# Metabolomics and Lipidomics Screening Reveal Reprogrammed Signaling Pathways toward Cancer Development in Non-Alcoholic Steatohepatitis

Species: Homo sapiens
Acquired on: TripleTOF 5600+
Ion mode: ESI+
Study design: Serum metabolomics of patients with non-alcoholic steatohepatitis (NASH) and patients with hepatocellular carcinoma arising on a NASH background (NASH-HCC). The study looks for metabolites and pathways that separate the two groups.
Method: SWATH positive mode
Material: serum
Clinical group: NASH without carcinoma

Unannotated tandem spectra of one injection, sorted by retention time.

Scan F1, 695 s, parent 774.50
|m/z (Th)|Height|
|:-:|:-:|
|757.3962|100|
|758.3975|39|
|759.4011|18|

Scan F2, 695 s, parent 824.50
|m/z (Th)|Height|
|:-:|:-:|
|187.1432|16|
|215.1356|25|
|328.2179|28|
|343.2058|100|
|344.2133|14|
|427.2968|14|
|801.4240|68|
|802.4600|31|
|803.4165|30|
|804.3688|13|
|805.3407|15|
|807.3422|13|
|808.8358|13|
|809.8453|15|
|810.8651|17|
|813.1178|15|
|813.4255|12|
|821.3966|13|

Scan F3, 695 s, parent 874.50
|m/z (Th)|Height|
|:-:|:-:|
|850.6572|50|
|851.1091|55|
|854.2292|58|
|854.7419|52|
|857.7363|53|
|858.0969|52|
|858.3741|66|
|859.4059|50|
|861.4249|100|
|862.5457|58|
|862.7146|58|
|863.0351|63|
|864.4116|48|
|865.3715|69|
|866.9720|72|
|867.8751|74|
|868.3931|85|
|870.1065|48|

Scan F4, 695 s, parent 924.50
|m/z (Th)|Height|
|:-:|:-:|
|901.9650|77|
|902.1978|89|
|902.3815|100|
|902.6695|50|
|903.1699|52|
|903.4538|52|
|905.4373|61|
|906.2176|52|
|908.3607|57|
|910.4064|55|
|911.9861|52|
|913.9517|55|
|914.5751|64|
|915.4146|72|
|916.5845|57|
|917.5748|68|
|918.5806|53|
|921.4254|62|

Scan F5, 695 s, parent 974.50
|m/z (Th)|Height|
|:-:|:-:|
|952.5829|62|
|955.2511|66|
|955.8016|87|
|956.3799|60|
|958.1089|60|
|958.5840|73|
|961.4517|69|
|962.4323|62|
|963.2145|69|
|963.4447|71|
|965.0981|54|
|965.3575|58|
|965.5314|65|
|968.7924|65|
|969.0253|62|
|969.9667|54|
|971.2597|54|
|972.3756|100|

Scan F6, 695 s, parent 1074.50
|m/z (Th)|Height|
|:-:|:-:|
|1053.7852|36|
|1054.0466|43|
|1054.2919|33|
|1054.5457|53|
|1057.7854|41|
|1058.0350|74|
|1058.2904|100|
|1058.5363|73|
|1058.7870|65|
|1059.0352|48|
|1059.3040|35|
|1059.5453|30|
|1062.4415|31|
|1067.2726|31|
|1067.5172|29|
|1067.7681|36|
|1068.0200|39|
|1068.7952|31|

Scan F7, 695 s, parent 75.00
|m/z (Th)|Height|
|:-:|:-:|
|53.0003|16|
|53.0401|9|
|56.0491|5|
|59.0486|100|
|60.0419|6|
|60.0776|12|
|61.0256|10|
|61.0418|8|
|67.0509|5|
|69.0449|18|
|70.0416|6|
|70.0627|14|

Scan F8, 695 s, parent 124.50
|m/z (Th)|Height|
|:-:|:-:|
|55.0567|9|
|58.0657|79|
|59.0499|38|
|59.0724|8|
|60.0476|8|
|65.0398|27|
|70.0688|7|
|77.0398|13|
|91.0547|9|
|103.0571|10|
|106.0657|7|
|108.0804|15|
|109.0149|9|
|114.0947|34|
|118.0869|100|
|121.0283|28|
|121.0842|18|
|122.0962|11|

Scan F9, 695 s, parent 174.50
|m/z (Th)|Height|
|:-:|:-:|
|67.0538|38|
|84.9572|59|
|91.0541|52|
|115.0518|38|
|117.0682|50|
|130.0616|70|
|133.0983|38|
|135.0404|70|
|137.1265|46|
|145.1040|49|
|149.0227|100|
|156.0750|37|
|158.0929|46|
|161.0968|52|
|162.1087|59|
|163.0398|49|
|170.0926|44|
|171.1485|63|

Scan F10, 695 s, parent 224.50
|m/z (Th)|Height|
|:-:|:-:|
|91.0513|26|
|93.0681|23|
|107.0838|24|
|129.0685|29|
|149.0216|100|
|159.0633|36|
|163.1001|22|
|165.0575|34|
|167.0662|32|
|177.0546|22|
|183.1221|24|
|195.0991|37|
|204.1189|21|
|205.1561|68|
|207.1698|22|
|214.0908|23|
|217.1050|32|
|220.1764|28|

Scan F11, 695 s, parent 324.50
|m/z (Th)|Height|
|:-:|:-:|
|85.0281|37|
|112.8953|26|
|224.1067|28|
|227.1182|33|
|229.0964|87|
|255.1130|41|
|275.1048|56|
|289.1170|24|
|299.1390|37|
|301.1564|30|
|302.1555|28|
|302.2338|100|
|303.2393|39|
|307.1325|81|
|308.1253|24|
|315.1393|40|
|317.1215|28|
|321.1136|29|

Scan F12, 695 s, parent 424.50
|m/z (Th)|Height|
|:-:|:-:|
|112.8966|18|
|185.1185|100|
|203.1227|21|
|221.0827|26|
|281.0510|23|
|295.1054|18|
|308.1483|37|
|315.0776|30|
|393.2415|18|
|402.1680|18|
|405.2287|22|
|407.1663|19|
|412.2811|20|
|413.2002|18|
|414.2934|26|
|415.1689|27|
|415.2563|26|
|421.1780|23|

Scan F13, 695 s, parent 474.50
|m/z (Th)|Height|
|:-:|:-:|
|147.0622|21|
|207.0319|27|
|221.0845|29|
|281.0466|25|
|295.1032|30|
|327.2318|20|
|341.0164|100|
|342.0167|27|
|369.1244|31|
|429.0858|54|
|430.0907|30|
|445.1174|81|
|446.1148|58|
|447.1207|26|
|454.2827|20|
|456.2632|21|
|464.2908|23|
|471.1343|32|

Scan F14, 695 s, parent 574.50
|m/z (Th)|Height|
|:-:|:-:|
|343.1609|42|
|357.1780|58|
|551.2730|31|
|554.2537|51|
|555.2469|100|
|556.2985|73|
|557.2537|34|
|557.2946|35|
|559.3115|34|
|559.4841|64|
|560.3578|35|
|561.2692|43|
|561.4888|31|
|562.4955|34|
|563.3063|48|
|565.3310|29|
|569.3115|54|
|571.2645|55|

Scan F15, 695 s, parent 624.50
|m/z (Th)|Height|
|:-:|:-:|
|303.1710|6|
|357.1833|39|
|358.1870|12|
|395.1382|4|
|480.2497|6|
|481.2572|6|
|601.2953|7|
|603.3193|24|
|604.3210|12|
|605.3322|100|
|606.3369|45|
|607.3378|13|
|609.3312|8|
|610.1836|7|

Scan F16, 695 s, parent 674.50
|m/z (Th)|Height|
|:-:|:-:|
|133.0853|12|
|177.1058|10|
|429.0919|10|
|651.2394|8|
|653.3723|10|
|654.3627|13|
|655.3386|18|
|657.2589|7|
|657.3469|7|
|662.2982|11|
|663.2783|14|
|664.2932|8|
|667.3201|15|
|669.3459|100|
|670.3372|44|
|671.2198|7|
|671.3283|14|
|672.3598|9|

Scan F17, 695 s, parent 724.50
|m/z (Th)|Height|
|:-:|:-:|
|133.0835|4|
|177.1078|8|
|655.2852|4|
|699.7809|6|
|701.2765|9|
|704.1672|4|
|704.9504|5|
|708.3564|5|
|709.2411|4|
|711.3611|8|
|712.2775|5|
|713.3708|100|
|714.3698|43|
|715.3696|20|
|717.3848|5|
|719.4416|8|
|720.4000|11|
|721.3877|5|

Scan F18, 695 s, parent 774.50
|m/z (Th)|Height|
|:-:|:-:|
|757.3937|100|
|758.2214|9|
|758.3901|45|
|758.5754|7|
|759.2242|5|
|759.3951|23|
|760.2223|6|
|761.2124|5|
|771.3511|5|

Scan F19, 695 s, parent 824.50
|m/z (Th)|Height|
|:-:|:-:|
|215.1380|11|
|328.2221|10|
|343.2103|44|
|344.2165|9|
|427.2933|9|
|801.4235|100|
|802.4257|49|
|803.4302|19|
|804.4109|8|
|805.4133|7|
|807.4814|7|
|809.4904|6|
|812.5067|7|
|814.2197|7|
|817.4363|9|
|818.5399|6|
|821.5024|6|
|822.3017|7|

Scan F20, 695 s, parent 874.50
|m/z (Th)|Height|
|:-:|:-:|
|736.3702|41|
|815.7705|42|
|851.4384|100|
|852.5239|46|
|853.8091|48|
|854.2194|88|
|854.4523|63|
|857.5344|81|
|860.3707|59|
|860.4897|43|
|861.4473|55|
|862.7406|52|
|863.3896|44|
|863.5015|40|
|869.3747|44|
|870.5148|44|
|871.3468|48|
|872.5596|44|

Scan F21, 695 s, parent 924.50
|m/z (Th)|Height|
|:-:|:-:|
|898.7597|67|
|901.3431|90|
|902.1690|94|
|902.5669|85|
|902.8191|75|
|904.5669|85|
|905.5818|76|
|908.1859|79|
|909.3277|70|
|910.4643|64|
|913.9261|71|
|915.5933|88|
|919.4236|76|
|920.3085|91|
|920.5758|100|
|921.0456|76|
|921.8567|76|
|922.5658|65|

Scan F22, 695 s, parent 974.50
|m/z (Th)|Height|
|:-:|:-:|
|938.3970|73|
|945.5969|71|
|951.7758|69|
|952.0773|77|
|953.3766|74|
|955.1798|100|
|955.8275|66|
|956.5845|79|
|960.6083|79|
|961.5579|96|
|963.6061|66|
|964.0025|77|
|964.8073|69|
|964.9857|69|
|965.4829|99|
|969.3773|80|
|969.7659|64|
|971.7893|91|

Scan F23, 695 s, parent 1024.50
|m/z (Th)|Height|
|:-:|:-:|
|328.2235|31|
|343.2096|100|
|427.2920|22|
|802.5013|24|
|1002.8187|23|
|1003.6235|24|
|1005.8375|29|
|1006.7418|28|
|1008.2227|27|
|1011.4622|24|
|1012.2172|22|
|1013.6335|29|
|1014.6240|26|
|1016.3951|27|
|1016.6448|30|
|1017.0950|32|
|1020.4868|22|
|1020.6116|23|

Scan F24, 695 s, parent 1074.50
|m/z (Th)|Height|
|:-:|:-:|
|1053.8009|43|
|1054.0436|44|
|1057.7932|67|
|1058.0394|92|
|1058.2823|88|
|1058.5397|88|
|1058.7954|100|
|1059.0511|38|
|1059.3120|39|
|1059.5402|61|
|1059.7916|40|
|1063.0497|38|
|1063.5238|39|
|1064.0353|40|
|1067.5323|40|
|1067.7926|40|
|1068.0345|44|
|1068.2916|46|

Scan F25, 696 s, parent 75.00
|m/z (Th)|Height|
|:-:|:-:|
|53.0033|10|
|53.0414|6|
|59.0497|100|
|60.0436|5|
|60.0798|5|
|61.0315|14|
|69.0435|11|
|70.0666|4|
|72.0474|6|

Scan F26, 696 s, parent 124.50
|m/z (Th)|Height|
|:-:|:-:|
|58.0654|43|
|59.0505|46|
|59.0738|29|
|60.0513|10|
|61.0322|11|
|65.0386|18|
|70.0643|11|
|72.0817|15|
|73.0667|14|
|77.0410|15|
|83.0512|13|
|84.9610|10|
|91.0543|11|
|114.0908|11|
|118.0851|100|
|119.0777|11|
|121.0294|30|
|121.0721|12|

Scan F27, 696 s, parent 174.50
|m/z (Th)|Height|
|:-:|:-:|
|55.0536|31|
|77.0369|28|
|84.9602|30|
|91.0518|24|
|93.0668|33|
|117.0636|25|
|130.0618|35|
|131.0760|25|
|133.0644|24|
|135.0434|52|
|135.1049|33|
|137.0993|24|
|149.0233|100|
|152.0659|27|
|156.0912|28|
|162.1154|54|
|163.0448|24|
|170.0954|45|

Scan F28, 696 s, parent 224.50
|m/z (Th)|Height|
|:-:|:-:|
|69.0705|23|
|77.0392|28|
|79.0551|22|
|91.0560|23|
|93.0705|24|
|145.0992|29|
|149.0230|100|
|149.1004|29|
|159.0632|40|
|165.0565|30|
|167.0708|32|
|167.1120|24|
|195.0990|23|
|203.0615|25|
|205.1578|87|
|217.1089|30|
|219.1709|29|
|220.1790|36|

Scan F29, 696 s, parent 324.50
|m/z (Th)|Height|
|:-:|:-:|
|85.0304|31|
|112.8961|27|
|197.9265|27|
|210.0929|32|
|227.1130|30|
|229.0969|100|
|230.1045|35|
|240.0873|27|
|255.1123|69|
|273.1792|34|
|275.1053|94|
|283.1074|45|
|297.1221|27|
|301.1529|59|
|302.2361|80|
|307.1325|66|
|313.1558|30|
|315.1389|68|

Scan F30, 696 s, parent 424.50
|m/z (Th)|Height|
|:-:|:-:|
|112.8933|36|
|185.1157|28|
|207.0319|42|
|221.0833|55|
|281.0484|30|
|295.1039|63|
|308.1503|100|
|315.0767|30|
|405.2229|66|
|407.1888|39|
|409.1778|29|
|410.2151|39|
|413.1204|28|
|413.2582|34|
|414.2909|29|
|415.1544|31|
|416.2445|27|
|417.3098|34|
